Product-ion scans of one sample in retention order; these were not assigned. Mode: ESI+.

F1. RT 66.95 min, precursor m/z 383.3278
135.0249 38
147.1080 43
157.1082 70
211.2021 42
213.1688 37
229.1716 45
245.1280 47
247.1799 113
253.2235 49
257.2738 60
271.3058 39
285.2491 45
297.3438 45
323.2468 37
327.1596 149
347.2567 49
365.3136 999
366.3708 94

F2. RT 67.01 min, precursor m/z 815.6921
184.0274 999
185.0018 105
631.6248 583
675.7362 36
718.7781 10
797.8525 15
798.8098 240
799.8353 15

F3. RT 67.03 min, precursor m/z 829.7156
184.0193 999
185.0348 58
510.5973 14
524.6058 12
573.6240 34
644.7512 33
688.8154 228
769.8391 15
770.7616 62
771.7058 17
794.0044 11
811.7614 355
812.7842 20

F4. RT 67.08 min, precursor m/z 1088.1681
350.3248 72
448.2836 546
449.3869 92
476.4632 657
477.4575 218
478.4292 74
485.4267 78
490.4536 340
502.3821 298
504.5264 266
505.4634 89
524.6581 999
525.6789 94
527.3976 90
532.5273 338
564.7731 459
1070.0791 194
1070.9172 106

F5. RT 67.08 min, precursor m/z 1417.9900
632.5520 244
767.5334 198
794.4862 204
795.9529 187
804.4896 171
829.5333 316
830.7643 358
831.6805 281
846.0250 228
851.8164 175
871.6837 380
891.7391 204
1006.9824 212
1039.1019 186
1093.8131 210
1288.4001 208
1345.2529 225
1400.3447 999

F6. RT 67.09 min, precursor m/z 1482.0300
577.7000 150
603.6066 395
604.6938 293
605.6559 253
851.6638 379
852.5040 215
875.8751 127
876.7299 215
877.6984 389
878.6451 670
879.7028 999
880.7306 421
893.6207 232
904.8228 126
905.6464 271
906.8026 166
907.7119 161
1464.4165 254

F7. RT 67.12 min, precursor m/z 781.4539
264.3258 86
340.0205 207
389.4587 400
390.3435 291
391.3727 225
392.3360 81
407.4390 999
408.3756 26
443.3634 52
499.6554 84
524.7003 56
528.6717 57
721.5171 105
722.5957 117
725.5621 64
763.0750 171
763.8831 287
764.5468 199

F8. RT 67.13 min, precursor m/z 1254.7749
325.2374 731
351.2720 374
429.3759 730
483.3354 539
533.1329 442
534.4022 395
650.7259 372
652.6433 352
653.6672 599
665.5901 480
668.4931 339
669.5559 785
732.7597 735
769.6982 490
1004.0854 368
1004.8801 896
1082.7727 999
1238.2292 595

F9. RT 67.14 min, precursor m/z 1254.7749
325.2592 966
353.2415 450
429.3820 806
457.2892 539
483.3998 999
533.4553 634
561.5635 707
587.4458 940
613.4476 417
637.5614 753
652.5266 486
665.6161 547
769.4666 556
925.7382 625
977.8798 396
1003.7170 954
1081.8378 941
1237.3595 511

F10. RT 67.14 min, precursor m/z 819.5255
95.0850 37
97.1008 27
98.9841 18
109.1006 51
113.8634 20
128.8777 16
159.9633 16
184.0721 999
185.0759 167
186.0767 102
257.1535 15
316.6929 18
322.0121 80
380.7325 16
482.8427 16
541.1414 17
549.3002 18
601.8555 19

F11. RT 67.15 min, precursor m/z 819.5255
184.0514 237
185.1091 51
186.0394 23
321.9597 169
445.5308 526
463.4950 999
464.4311 24
562.5823 33
563.6876 45
564.6429 22
633.8038 47
634.6884 294
635.7202 30
759.9890 32
760.7904 29
801.0276 148
801.9379 260
802.6626 200

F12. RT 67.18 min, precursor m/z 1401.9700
551.6476 270
575.5728 326
604.9440 304
701.0055 385
702.7915 357
745.7876 293
799.5602 791
823.7402 272
824.5953 282
826.6351 379
827.7689 297
840.5663 358
852.6738 457
853.6716 848
1134.5175 256
1210.5652 251
1282.3596 311
1383.8708 999

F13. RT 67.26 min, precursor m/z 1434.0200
601.5181 484
803.5651 336
821.8104 526
830.7605 339
846.6234 690
847.8043 414
849.6073 722
853.8176 438
859.6749 515
872.6470 407
887.5719 730
910.1290 347
1110.0902 451
1150.8943 386
1161.9104 350
1204.4265 595
1398.5653 547
1416.3994 999

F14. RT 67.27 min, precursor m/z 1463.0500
577.6614 365
603.5330 250
630.7468 268
778.9761 240
849.6359 309
860.8185 559
870.0437 333
871.6539 256
872.9851 261
876.8894 407
887.4358 264
888.6787 297
889.5760 210
999.6277 200
1093.2085 200
1101.3632 262
1160.0061 211
1445.3152 999

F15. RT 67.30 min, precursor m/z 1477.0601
575.6883 464
601.6099 406
602.9064 131
603.7240 159
627.7238 132
629.6461 228
848.6926 134
849.6161 483
850.6627 233
872.7751 171
874.6753 146
875.6796 999
876.6389 494
877.6875 472
883.7135 138
901.6653 333
902.8635 234
903.6627 364

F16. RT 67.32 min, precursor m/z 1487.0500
525.0229 225
576.5831 256
627.4780 205
865.3900 313
874.4006 374
880.3397 243
881.8167 366
882.7437 227
884.6527 476
886.7440 999
899.0377 223
899.6757 810
913.6160 262
1124.9641 249
1426.7905 241
1451.3594 407
1456.8987 214
1469.0994 746

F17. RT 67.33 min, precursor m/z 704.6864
183.9972 521
185.0140 82
313.3489 24
340.3819 31
341.3452 25
364.2482 83
365.2553 107
366.3372 58
391.3310 27
392.3857 90
563.6744 109
579.4223 78
644.5279 37
645.9412 30
646.7991 25
668.6599 37
686.7142 999
687.7827 91

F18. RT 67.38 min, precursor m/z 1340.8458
490.7217 309
711.6244 301
712.6945 256
713.7137 255
731.7799 333
738.7012 387
739.5726 675
754.9209 440
757.8207 313
780.7882 454
781.7715 307
818.9417 272
1051.1270 263
1220.3569 388
1248.2477 317
1282.2129 238
1323.6187 589
1324.4219 999

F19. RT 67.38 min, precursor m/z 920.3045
149.0439 637
167.0545 206
184.0723 108
221.0829 999
222.0833 249
225.0415 852
226.0421 212
239.0932 572
240.0940 185
281.0497 240
282.0496 107
295.1011 239
296.1014 120
299.0599 455
300.0605 172
355.0669 127
356.0681 80
551.5912 68

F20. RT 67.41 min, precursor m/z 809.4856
264.2885 348
265.2508 63
340.0115 171
417.4932 583
435.4829 999
500.5935 53
526.5905 469
527.5947 323
528.6230 348
529.5991 245
554.6961 64
555.6823 53
749.6160 85
750.7164 216
753.7891 55
790.8643 57
791.9808 246
792.7195 176

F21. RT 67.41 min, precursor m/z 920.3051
149.0440 616
167.0543 195
184.0723 42
207.0305 85
209.0104 48
221.0829 999
225.0415 905
227.0207 45
239.0934 652
281.0493 315
285.0077 38
295.1013 311
299.0599 527
313.1111 40
355.0674 142
359.0257 39
369.1192 111
550.5890 114

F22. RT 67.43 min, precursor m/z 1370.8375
742.5751 177
767.7113 716
768.5663 191
769.6432 170
771.3872 333
785.7480 190
810.7399 373
849.6094 329
916.9336 200
936.7434 220
1057.9440 198
1088.9501 210
1148.0697 170
1275.3990 310
1296.4939 170
1330.4979 198
1353.0721 461
1354.1500 999

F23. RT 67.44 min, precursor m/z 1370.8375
765.7562 364
784.7720 848
796.0717 450
796.9224 666
810.4929 502
822.0726 794
824.5957 389
846.9231 832
850.6974 561
1067.9656 393
1088.6443 383
1103.8634 392
1171.1752 371
1275.9174 390
1311.3478 511
1335.4885 392
1352.4194 904
1353.4138 999

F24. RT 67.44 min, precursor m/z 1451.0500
95.0851 55
256.9566 132
274.9678 999
384.3613 46
418.7471 53
497.0639 45
573.4810 90
575.5018 267
576.5021 207
579.4980 52
601.5172 172
602.5182 219
603.5299 69
890.4774 50
1185.6693 64
1246.8877 53
1263.3776 51
1300.3931 57

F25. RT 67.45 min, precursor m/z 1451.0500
575.6140 515
576.6261 452
601.6520 363
602.6992 238
603.6655 189
604.6319 140
821.7072 79
847.5994 112
848.9612 377
849.6095 938
850.6202 999
851.7812 73
858.5134 71
875.6147 978
876.6105 943
877.6084 484
878.5933 159
904.5327 96

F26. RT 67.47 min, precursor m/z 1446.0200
311.2595 276
742.7448 195
755.4778 165
787.9264 243
808.6168 140
842.6006 173
843.6571 242
853.6177 463
854.6174 418
871.5581 999
872.7051 284
885.8254 144
1107.9155 174
1119.4536 159
1206.1740 280
1414.3405 202
1427.6099 289
1428.4159 219

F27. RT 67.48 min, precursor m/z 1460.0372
575.6784 318
603.6178 535
817.6263 267
828.6698 285
856.7932 370
857.6582 734
871.4629 999
875.8112 367
885.6982 522
940.0024 259
945.8101 247
960.7162 359
996.3442 406
1061.8691 299
1218.2427 317
1397.7115 309
1441.5302 634
1442.3678 563

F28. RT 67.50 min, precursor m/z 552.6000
267.2670 61
268.2705 59
282.3141 11
284.3309 9
285.3337 8
294.3141 73
295.3177 99
296.3298 239
297.3331 96
298.3326 11
300.3247 39
301.3282 10
454.3449 9
533.5827 106
534.5927 72
551.0578 7
551.0963 7
552.5999 999

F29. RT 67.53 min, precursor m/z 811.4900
184.0489 90
264.2944 52
340.0315 103
340.9612 66
341.9754 92
417.4926 351
419.4883 308
435.4762 999
437.4848 702
527.6432 80
528.6018 72
529.7753 82
530.6625 68
751.6809 81
752.7856 231
792.8400 119
793.8918 242
794.5311 441

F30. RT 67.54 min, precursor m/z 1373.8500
355.3063 421
618.9225 258
759.6941 230
771.6889 354
772.6624 284
786.6232 432
787.6595 504
789.0951 736
849.9949 309
870.2219 317
985.9004 327
999.6530 466
1141.9751 374
1311.2852 266
1314.1250 706
1355.4642 377
1356.4727 999
1364.6855 305

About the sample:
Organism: Homo sapiens
Instrument: LTQ Orbitrap Velos
Preparation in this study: MPLEx chloroform/methanol extraction of cells; lipid (organic) phase dried and analysed by reversed-phase LC-MS/MS on LTQ Orbitrap Velos, positive mode, HSS T3 column.
Treatment: icMERS-CoV infection
Extract: MPLEx chloroform/methanol, lipid phase
Method: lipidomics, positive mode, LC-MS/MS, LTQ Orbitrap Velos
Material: primary human airway epithelial cells
Time: 48 h
Dataset: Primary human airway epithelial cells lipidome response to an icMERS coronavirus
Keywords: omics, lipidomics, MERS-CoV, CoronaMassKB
